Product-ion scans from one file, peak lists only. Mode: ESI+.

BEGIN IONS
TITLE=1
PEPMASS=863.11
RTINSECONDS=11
742.22 8
748.39 8
770.01 20
777.50 9
783.20 20
801.63 13
804.36 30
805.59 12
813.92 14
816.51 12
818.46 22
820.09 14
824.05 8
825.81 18
829.90 18
831.13 9
834.57 18
835.22 8
835.91 18
841.21 43
842.62 97
844.17 100
844.78 41
845.39 57
846.00 17
846.61 27
847.85 29
848.62 17
849.18 15
850.72 13
END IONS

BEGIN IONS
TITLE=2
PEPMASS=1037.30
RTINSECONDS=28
896.32 10
899.73 16
910.22 9
925.59 26
932.60 10
939.18 6
968.50 14
972.58 12
973.51 44
974.50 10
978.89 39
983.60 12
985.78 12
999.05 13
1001.64 17
1003.10 15
1006.50 15
1011.94 44
1014.33 20
1015.14 17
1015.96 8
1017.38 37
1018.42 76
1019.34 100
1020.38 65
1023.23 11
1023.77 9
END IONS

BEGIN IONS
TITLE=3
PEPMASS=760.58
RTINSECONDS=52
422.17 77
478.32 38
496.37 48
504.27 63
506.37 13
522.27 16
619.51 19
638.38 13
671.25 14
683.55 24
688.63 16
690.12 15
692.06 14
700.36 24
701.35 39
702.34 31
704.51 29
707.02 18
717.23 100
722.78 25
723.42 23
724.26 13
727.92 16
731.66 47
732.52 29
735.08 15
737.82 26
738.59 25
739.62 18
740.37 14
741.35 26
742.30 44
743.04 21
744.58 28
END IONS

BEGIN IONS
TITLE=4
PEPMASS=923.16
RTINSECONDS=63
803.09 13
848.70 14
859.29 14
862.43 15
864.22 12
865.15 17
880.08 18
885.29 11
889.19 22
894.52 16
895.97 18
896.66 21
897.85 16
898.50 17
899.03 14
899.96 28
900.82 10
901.52 17
903.20 18
904.25 37
905.01 26
905.76 32
906.84 40
907.53 10
908.12 11
909.08 21
909.84 20
921.43 100
END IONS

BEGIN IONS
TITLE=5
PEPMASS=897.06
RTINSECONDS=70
710.72 24
783.53 18
801.30 44
810.70 34
828.52 40
837.28 53
838.42 26
839.08 26
844.66 22
850.84 81
862.83 33
865.95 32
868.17 27
869.23 47
869.92 22
872.19 38
872.91 37
873.54 92
875.17 72
876.55 29
877.37 100
878.32 52
879.25 71
880.17 55
881.47 62
882.30 38
882.93 26
END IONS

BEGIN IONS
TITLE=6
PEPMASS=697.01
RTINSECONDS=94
311.26 21
358.14 5
358.92 11
386.23 9
414.23 4
415.20 9
526.50 11
527.24 12
566.92 5
579.69 7
614.18 4
637.15 9
638.34 31
639.42 7
650.23 12
651.12 8
652.34 12
653.33 78
654.34 37
657.97 12
659.41 11
660.01 9
660.71 12
666.21 5
667.38 5
670.76 5
672.37 9
673.07 12
675.42 11
676.02 5
677.35 29
678.47 64
679.30 100
680.30 27
681.38 16
685.13 7
END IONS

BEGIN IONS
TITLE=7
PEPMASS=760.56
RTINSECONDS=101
298.87 6
374.28 7
376.35 7
390.27 5
406.25 5
422.23 100
423.29 15
478.31 16
496.35 12
503.29 5
504.23 23
506.35 5
522.24 4
575.60 4
619.53 8
671.26 6
672.38 6
691.56 6
700.46 8
701.34 33
702.49 12
714.09 5
715.45 9
717.40 29
718.70 6
723.89 13
724.71 7
729.77 8
731.55 5
738.21 8
739.28 5
741.04 12
741.55 8
742.31 21
743.40 16
744.26 6
END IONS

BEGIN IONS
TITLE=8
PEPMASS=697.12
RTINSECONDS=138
311.29 18
312.19 4
358.27 7
358.99 10
360.17 11
386.31 6
413.22 4
414.20 5
415.23 6
432.67 9
526.31 4
527.09 12
637.42 3
638.35 10
639.54 5
641.43 6
649.88 10
650.63 5
651.19 10
652.12 6
653.28 45
654.42 17
659.76 13
660.74 5
661.44 6
667.38 4
668.18 4
669.23 3
677.44 15
678.11 21
679.14 100
680.23 34
681.21 5
681.92 4
682.78 16
683.44 4
END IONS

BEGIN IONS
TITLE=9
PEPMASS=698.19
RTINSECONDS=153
311.27 6
312.32 1
360.22 100
361.04 2
364.24 2
378.37 1
380.30 2
386.23 1
415.23 3
425.24 2
432.65 3
551.46 2
627.29 1
638.35 3
639.36 4
651.45 1
652.13 2
653.26 10
654.40 6
655.37 5
657.84 2
661.17 1
661.93 2
664.66 1
670.37 2
670.94 2
671.63 1
677.97 2
679.07 13
680.17 19
681.27 7
682.63 4
683.66 3
684.60 2
END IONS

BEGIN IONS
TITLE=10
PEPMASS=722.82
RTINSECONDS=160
266.22 7
345.18 1
359.24 7
364.24 80
384.38 8
385.15 9
412.27 8
533.41 7
553.23 3
580.45 1
581.41 3
599.45 5
659.95 5
662.82 2
664.53 7
675.54 6
676.25 7
678.31 6
679.41 100
680.47 20
682.87 3
683.96 3
689.02 9
692.32 12
692.91 7
693.46 8
694.55 5
702.65 5
703.53 37
704.31 56
705.19 41
707.51 15
708.36 8
709.27 5
710.61 8
713.45 5
END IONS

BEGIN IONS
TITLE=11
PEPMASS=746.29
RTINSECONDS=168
386.23 3
392.27 2
408.27 19
463.32 3
489.36 25
490.45 2
573.45 2
604.50 58
605.42 10
686.44 18
687.37 12
699.72 8
701.37 10
702.41 57
703.40 100
710.00 2
716.45 2
725.09 2
727.17 34
727.78 26
728.52 24
729.17 9
731.27 5
736.00 2
END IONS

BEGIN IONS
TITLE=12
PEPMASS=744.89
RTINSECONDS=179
390.24 14
392.32 3
406.36 45
407.32 6
479.23 2
489.41 2
504.32 2
530.59 2
602.59 3
603.45 100
604.18 1
615.60 8
621.45 1
622.05 3
683.82 1
684.40 35
685.37 20
699.68 2
700.32 3
701.38 64
702.37 4
703.31 3
709.32 3
714.96 5
723.04 3
723.54 6
724.14 3
725.72 30
726.56 23
727.39 14
729.32 8
735.86 2
END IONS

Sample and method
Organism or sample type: Homo sapiens
MS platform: LTQ FT
Preparation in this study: A549 cells incubated with bacterial cultures for 24 h, some rinsed with chloroform; nanoDESI-MS/MS on LTQ FT, data dependent, scan ranges 120-600, 600-1200, 1200-2000 m/z.
Sample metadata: material: A549 epithelial cells; method: nanoDESI scan range 600-1200 m/z; treatment: untreated control; time: 24 hours
Project: A549 Epithelial cell Bacteria Interaction NanoDESI-MS/MS
MassIVE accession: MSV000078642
